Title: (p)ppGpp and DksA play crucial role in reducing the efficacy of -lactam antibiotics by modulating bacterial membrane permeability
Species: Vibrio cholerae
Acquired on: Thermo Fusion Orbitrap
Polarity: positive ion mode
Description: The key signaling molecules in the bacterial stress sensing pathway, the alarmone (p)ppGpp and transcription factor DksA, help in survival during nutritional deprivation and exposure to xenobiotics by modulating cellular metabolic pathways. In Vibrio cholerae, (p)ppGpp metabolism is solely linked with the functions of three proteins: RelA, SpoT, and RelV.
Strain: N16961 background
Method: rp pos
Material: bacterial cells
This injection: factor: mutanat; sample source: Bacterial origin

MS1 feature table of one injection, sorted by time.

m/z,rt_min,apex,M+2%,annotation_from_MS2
482.324,9.50,7.7e4,-,
241.141,9.53,4.4e5,-,C11H22NaO4+
311.185,9.53,2.6e5,-,
251.128,9.53,2.0e5,-,C14H19O4+
333.167,9.53,1.9e5,-,
273.110,9.53,1.7e5,-,
415.317,9.53,3.8e4,-,
317.172,9.56,4.0e5,-,
288.290,9.56,2.2e5,-,
583.255,9.56,2.1e5,-,
449.149,9.56,1.9e5,-,
277.180,9.56,1.3e5,-,C17H25O3+
471.131,9.56,9.3e4,-,
425.157,9.56,6.2e4,-,
371.316,9.56,5.1e4,-,
175.112,9.56,3.6e4,-,
432.202,9.58,2.6e5,-,
410.221,9.58,2.4e5,-,
427.247,9.58,1.4e5,-,
295.191,9.58,1.4e5,-,
434.200,9.58,8.4e4,-,
412.218,9.58,6.8e4,-,
201.125,9.58,4.0e4,-,
304.300,9.61,2.3e7,2,C21H38N [M]+
244.263,9.61,4.9e4,-,
407.302,9.61,4.6e4,-,
267.157,9.61,4.4e4,-,
393.297,9.61,3.9e4,-,
170.096,9.61,3.8e4,-,
271.130,9.61,3.5e4,-,
249.146,9.64,4.4e4,-,
432.238,9.67,1.0e6,-,
437.194,9.67,9.9e5,-,
415.212,9.67,5.9e5,-,
249.185,9.67,2.5e5,-,C16H25O2+
337.105,9.67,5.4e4,-,
149.096,9.67,5.4e4,-,
239.198,9.70,5.7e5,-,
213.110,9.70,1.2e5,-,
195.102,9.70,1.2e5,-,
181.159,9.70,9.3e4,-,
255.157,9.70,8.7e4,-,
185.115,9.70,5.5e4,-,
203.141,9.70,4.5e4,-,
221.154,9.70,4.5e4,-,
239.162,9.73,6.6e5,-,
297.240,9.73,3.6e5,-,C16H34NaO3+
233.154,9.73,9.8e4,-,C15H21O2+
273.110,9.73,6.1e4,-,
215.125,9.73,5.5e4,-,
435.442,9.73,4.1e4,-,
129.127,9.73,4.0e4,-,
284.228,9.73,3.5e4,-,
369.311,9.76,4.3e5,-,C21H41N2O3+
293.175,9.76,1.8e5,-,C17H25O4+
315.157,9.76,1.8e5,-,
387.193,9.76,1.5e5,-,
328.321,9.76,6.4e4,-,
318.316,9.76,6.0e4,-,
134.081,9.76,5.2e4,-,
228.196,9.79,1.0e5,-,C13H26NO2+
256.300,9.79,1.0e5,-,
296.220,9.79,8.6e4,-,
251.126,9.79,8.5e4,-,
270.279,9.79,3.8e4,-,
414.236,9.82,5.3e5,-,
392.254,9.82,5.2e5,-,C21H34N3O4+
179.143,9.82,1.2e5,-,C12H19O+
373.379,9.82,5.0e4,-,
242.248,9.82,4.8e4,-,
343.296,9.85,6.4e5,-,Lauramidopropyl betaine; C19H38N2O3 [M+H]+
341.061,9.85,6.9e4,-,
385.725,9.85,5.1e4,-,
378.240,9.85,4.5e4,-,
336.105,9.85,4.1e4,-,
243.136,9.88,8.4e4,-,
221.154,9.88,5.3e4,-,C12H22NaO2+
199.169,9.91,5.2e5,-,C12H23O2+
221.151,9.91,5.1e5,-,
181.159,9.91,1.6e5,-,
261.146,9.91,1.3e5,-,
760.486,9.91,7.1e4,-,
316.321,9.91,7.1e4,-,
332.331,9.94,1.3e7,3,C23H42N [M]+
716.523,9.94,3.9e6,-,PE 34:2; C39H74NO8P [M+H]+
738.504,9.94,5.1e5,-,C39H74NO8P [M+Na]+
203.143,9.94,3.2e5,-,C14H19O+
79.021,9.94,1.5e5,-,
225.125,9.94,1.2e5,-,
377.738,9.94,1.1e5,-,
695.486,9.94,7.4e4,-,
742.471,9.94,6.1e4,-,
369.750,9.94,5.3e4,-,
720.490,9.94,4.6e4,-,
371.363,9.94,3.7e4,-,
635.448,9.94,3.5e4,-,
301.177,9.97,1.4e5,-,
296.222,9.97,1.2e5,-,
251.164,9.97,9.7e4,-,C15H23O3+
299.162,9.97,4.7e4,-,
287.201,9.97,4.5e4,-,
371.327,9.97,4.0e4,-,
267.157,9.97,3.5e4,-,
325.271,10.00,9.3e4,-,
303.289,10.00,5.8e4,-,
715.452,10.00,4.9e4,-,
235.169,10.03,5.2e5,-,
277.180,10.03,2.4e5,-,C17H25O3+
743.484,10.03,9.3e4,-,
326.378,10.03,8.9e4,-,
628.500,10.03,7.7e4,-,
463.473,10.03,5.0e4,-,
677.481,10.03,4.4e4,-,
381.261,10.03,4.2e4,-,
672.526,10.03,4.1e4,-,
257.151,10.03,3.8e4,-,
193.159,10.06,2.9e5,-,C13H21O+
413.324,10.06,2.9e5,-,
369.298,10.06,2.3e5,-,
523.472,10.06,2.1e5,-,C33H64O5 [M+H-H2O]+
540.447,10.06,1.4e5,-,
545.402,10.06,1.3e5,-,
391.342,10.06,1.3e5,-,
215.141,10.06,1.2e5,-,
408.368,10.06,1.0e5,-,
584.473,10.06,9.7e4,-,
589.429,10.06,9.0e4,-,
364.342,10.06,8.4e4,-,
347.316,10.06,8.4e4,-,
479.394,10.06,8.3e4,-,
633.455,10.06,6.4e4,-,
523.421,10.06,5.8e4,-,
567.447,10.06,3.8e4,-,
457.350,10.09,2.9e5,-,
501.376,10.09,2.0e5,-,
496.421,10.09,1.4e5,-,
717.468,10.09,1.4e5,-,
452.395,10.09,1.3e5,-,
249.185,10.09,1.2e5,-,
435.368,10.09,9.7e4,-,
634.444,10.09,9.7e4,-,PE 28:1; C33H64NO8P [M+H]+
521.456,10.09,7.2e4,-,
219.174,10.09,4.5e4,-,
300.290,10.09,3.9e4,-,
340.357,10.09,3.7e4,-,
337.235,10.12,1.6e5,-,
284.331,10.12,1.3e5,-,C19H42N+
332.280,10.12,6.4e4,-,
288.253,10.12,5.7e4,-,
200.201,10.15,3.8e5,-,
298.274,10.15,1.1e5,-,
365.136,10.15,6.2e4,-,
281.172,10.15,5.0e4,-,
522.648,10.15,4.7e4,-,
163.112,10.15,4.2e4,-,
304.300,10.18,4.0e5,-,
242.284,10.18,3.6e5,-,C16H36N+
706.502,10.18,3.4e5,10,C37H73NO9P+
741.468,10.18,1.4e5,-,C38H71O10P [M+Na]+
74.097,10.18,1.1e5,-,
402.358,10.18,9.3e4,-,
524.476,10.18,8.0e4,-,
320.292,10.18,6.9e4,-,
242.248,10.18,5.5e4,-,
728.484,10.18,4.7e4,-,
191.143,10.18,4.3e4,-,
150.113,10.18,3.7e4,-,
298.311,10.21,4.3e5,-,C19H40NO+
267.172,10.21,1.5e5,-,
719.486,10.21,9.1e4,-,
388.342,10.21,4.4e4,-,
301.141,10.24,2.1e6,-,
279.159,10.24,1.6e6,-,
162.076,10.24,3.3e5,-,C6H12NO4+
149.023,10.24,2.2e5,-,
311.126,10.24,2.1e5,-,
205.086,10.24,1.7e5,-,C12H13O3+
579.293,10.24,1.4e5,-,C32H44NaO8+
360.363,10.24,1.2e5,-,C25H46N [M]+
324.217,10.24,6.4e4,-,
163.039,10.24,4.8e4,-,
337.136,10.24,4.3e4,-,
412.379,10.24,4.1e4,-,
207.174,10.24,3.6e4,-,
712.513,10.27,5.6e4,-,
371.327,10.30,5.9e5,-,Myristamidopropyl betaine; C21H43N2O3 [M]+
272.222,10.30,1.4e5,-,
293.209,10.30,6.7e4,-,
271.227,10.30,5.9e4,-,
721.502,10.30,5.7e4,-,
285.242,10.30,4.4e4,-,
375.287,10.33,6.2e4,-,
441.373,10.33,4.3e4,-,
738.527,10.33,3.9e4,-,
256.300,10.33,3.8e4,-,
270.279,10.35,2.8e5,-,C17H36NO+
343.131,10.35,1.5e5,-,
321.150,10.35,1.5e5,-,
417.139,10.35,3.5e4,-,
426.262,10.38,3.4e5,-,
